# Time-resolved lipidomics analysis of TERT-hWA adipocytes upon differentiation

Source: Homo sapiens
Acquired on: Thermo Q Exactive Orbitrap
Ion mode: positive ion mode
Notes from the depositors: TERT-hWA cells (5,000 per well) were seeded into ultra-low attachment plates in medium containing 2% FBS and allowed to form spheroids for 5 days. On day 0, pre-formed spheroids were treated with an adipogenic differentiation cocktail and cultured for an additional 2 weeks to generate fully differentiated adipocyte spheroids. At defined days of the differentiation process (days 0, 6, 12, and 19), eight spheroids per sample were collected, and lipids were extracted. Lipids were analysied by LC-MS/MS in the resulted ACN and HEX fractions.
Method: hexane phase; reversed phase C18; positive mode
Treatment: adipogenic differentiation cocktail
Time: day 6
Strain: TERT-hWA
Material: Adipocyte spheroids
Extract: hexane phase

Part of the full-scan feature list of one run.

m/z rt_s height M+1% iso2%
661.5394 928 6.1e4 - -
862.7508 930 1.4e5 - -
671.6162 930 6.2e4 - -
644.5964 933 2.1e5 43 -
622.6146 933 1.8e5 44 -
489.3949 933 1.3e5 - -
701.5706 933 6.8e4 - -
696.6153 933 6.8e4 - -
506.4215 933 6.1e4 - -
490.4016 936 9.5e4 - -
541.4514 936 4.6e4 - -
278.2694 936 3.1e4 - -
289.1415 939 4.0e4 - -
682.4885 939 3.8e4 - -
468.8906 939 3.8e4 - -
258.2069 939 3.8e4 - -
826.6568 941 1.9e5 62 -
819.5556 941 1.3e5 52 -
921.6039 941 7.8e4 - -
781.5996 941 5.8e4 - -
409.2722 941 4.5e4 - -
285.2428 941 4.0e4 - -
787.8427 941 3.7e4 - -
385.1542 941 3.6e4 - -
481.3322 944 1.8e5 - -
789.5802 944 1.4e5 51 -
768.6506 944 9.1e4 - -
885.6956 944 7.9e4 - -
782.6661 944 6.6e4 - -
891.7851 944 5.0e4 89 -
352.2338 944 4.5e4 - -
820.7791 944 3.8e4 - -
283.1903 944 3.3e4 - -
842.6935 946 5.0e4 - -
896.7418 946 4.6e4 - -
266.1966 946 4.3e4 - -
400.2976 946 3.4e4 - -
806.6097 949 1.3e5 - -
402.3585 949 5.2e4 - -
332.3315 949 4.2e4 - -
304.3003 949 4.1e4 - -
843.7060 952 2.4e5 53 -
838.7522 952 1.8e5 53 -
256.0796 952 4.0e4 - -
863.7540 954 8.5e4 - -
429.8442 954 4.0e4 - -
868.7089 957 1.0e5 - -
888.7664 957 9.0e4 - -
893.7222 957 8.3e4 57 -
253.1422 957 4.1e4 - -
253.2164 957 4.1e4 - -
736.5447 957 3.7e4 - -
834.6417 962 1.4e5 65 -
790.6925 962 1.4e5 56 -
855.5700 962 8.8e4 - -
839.5960 962 8.3e4 - -
436.8712 962 3.8e4 - -
541.4511 962 3.4e4 - -
843.6489 965 8.2e4 - -
838.6936 965 7.4e4 - -
257.0999 965 4.1e4 - -
867.7061 968 1.6e5 - -
336.1291 968 1.2e5 - -
738.6565 968 8.9e4 - -
658.6116 968 6.3e4 - -
636.6300 968 6.0e4 - -
326.2689 968 3.6e4 - -
685.5178 970 1.5e5 42 -
731.5594 970 1.1e5 - -
884.6200 970 9.2e4 - -
480.1584 970 3.4e4 - -
664.5885 973 2.4e5 46 -
793.6335 973 1.6e5 54 -
692.6200 973 1.5e5 46 -
809.6073 973 6.7e4 - -
545.4577 973 6.7e4 - -
943.5858 973 6.1e4 - -
381.3413 973 3.7e4 - -
788.6772 976 1.7e5 55 -
301.1620 976 4.8e4 - -
385.2354 976 4.5e4 - -
258.1704 976 3.8e4 - -
271.1156 978 6.7e4 - -
409.2727 978 4.8e4 - -
330.3007 978 4.0e4 - -
647.5596 981 2.2e5 44 -
757.5757 981 1.6e5 47 -
642.6044 981 9.7e4 - -
277.2163 984 4.6e4 - -
310.2005 984 3.8e4 - -
541.4513 984 3.8e4 - -
384.3478 984 3.8e4 - -
864.7094 987 1.5e5 47 -
869.6647 987 1.4e5 60 -
885.6383 987 7.9e4 - -
283.1905 987 3.6e4 - -
819.6492 989 9.5e4 - -
684.6151 989 5.8e4 - -
442.3032 989 5.7e4 - -
429.2616 989 4.7e4 - -
689.5700 989 4.7e4 - -
672.7780 989 4.6e4 - -
420.9687 989 4.3e4 - -
285.2429 989 4.2e4 - -
845.8005 989 4.1e4 - -
488.9563 989 3.8e4 - -
272.9421 989 3.6e4 - -
455.3141 992 4.7e4 - -
308.2073 992 4.2e4 - -
750.6625 995 8.4e4 47 -
755.6178 995 7.1e4 - -
776.6774 995 6.6e4 - -
781.6333 995 5.9e4 - -
341.1578 995 3.7e4 - -
393.2994 997 2.2e5 29 -
567.3222 997 8.4e4 - -
285.1313 997 4.3e4 - -
383.3315 997 4.0e4 - -
895.7366 1000 9.4e4 - -
820.6525 1000 5.5e4 - -
311.1470 1000 4.7e4 - -
290.8670 1000 4.1e4 - -
729.6015 1003 2.5e5 52 -
920.3128 1003 1.8e5 - -
415.2730 1003 8.4e4 - -
745.5752 1003 8.1e4 - -
391.1077 1003 5.2e4 - -
737.5743 1005 2.1e5 41 -
921.3139 1005 1.8e5 80 51
732.6181 1005 1.6e5 48 -
265.1422 1005 4.5e4 - -
421.8890 1005 3.9e4 - -
422.2905 1005 3.7e4 - -
869.7208 1008 1.2e5 61 -
469.3298 1008 8.8e4 - -
865.7695 1008 6.1e4 - -
293.2100 1008 3.8e4 - -
897.7531 1011 1.2e5 55 -
892.7962 1011 9.6e4 61 -
334.8373 1011 4.0e4 - -
845.6641 1013 2.3e5 57 -
871.7344 1013 1.2e5 64 -
861.6380 1013 8.7e4 - -
820.7783 1013 4.5e4 - -
389.3463 1013 4.3e4 - -
866.7794 1016 1.4e5 47 -
814.6931 1016 1.2e5 45 -
699.5966 1016 9.9e4 - -
721.5783 1016 7.9e4 - -
946.5843 1016 6.3e4 - -
434.7809 1016 6.0e4 - -
454.2935 1016 5.7e4 - -
356.3891 1016 4.6e4 - -
375.2145 1016 4.4e4 - -
332.9994 1016 4.3e4 - -
308.2071 1016 3.8e4 - -
400.2975 1016 3.7e4 - -
359.2543 1016 3.5e4 - -
996.7467 1019 2.0e5 91 -
968.7156 1019 1.2e5 86 -
750.6359 1019 1.1e5 - -
930.6112 1019 1.0e5 - -
909.6388 1019 9.2e4 76 -
890.7818 1019 8.6e4 - -
984.7351 1019 6.0e4 - -
303.2897 1019 4.1e4 - -
368.8717 1019 3.8e4 - -
874.7869 1024 7.5e4 - -
269.1748 1024 5.2e4 - -
283.1515 1024 4.5e4 - -
735.6296 1027 1.8e5 44 -
924.6510 1027 1.2e5 68 -
804.7079 1027 9.3e4 - -
863.6361 1027 7.8e4 - -
460.3064 1027 5.1e4 - -
567.8927 1027 4.5e4 - -
887.6538 1029 1.5e5 60 33
891.7856 1029 5.5e4 - -
945.5814 1029 5.5e4 - -
896.7405 1029 5.0e4 - -
257.0999 1029 4.1e4 - -
320.2434 1029 3.8e4 - -
929.6065 1032 1.3e5 - -
352.2337 1032 4.5e4 - -
759.5908 1035 9.2e4 - -
448.3510 1035 4.7e4 - -
385.2355 1035 4.4e4 - -
285.1313 1035 4.3e4 - -
355.2821 1035 3.9e4 - -
921.7523 1038 6.6e4 - -
861.6390 1038 6.3e4 - -
456.2304 1038 4.0e4 - -
1003.6592 1040 1.9e5 74 -
987.6847 1040 8.7e4 76 -
916.7983 1040 5.4e4 - -
429.3194 1040 4.7e4 - -
317.3052 1040 4.4e4 - -
316.2122 1040 3.8e4 - -
293.2099 1040 3.7e4 - -
384.3474 1043 4.4e4 - -
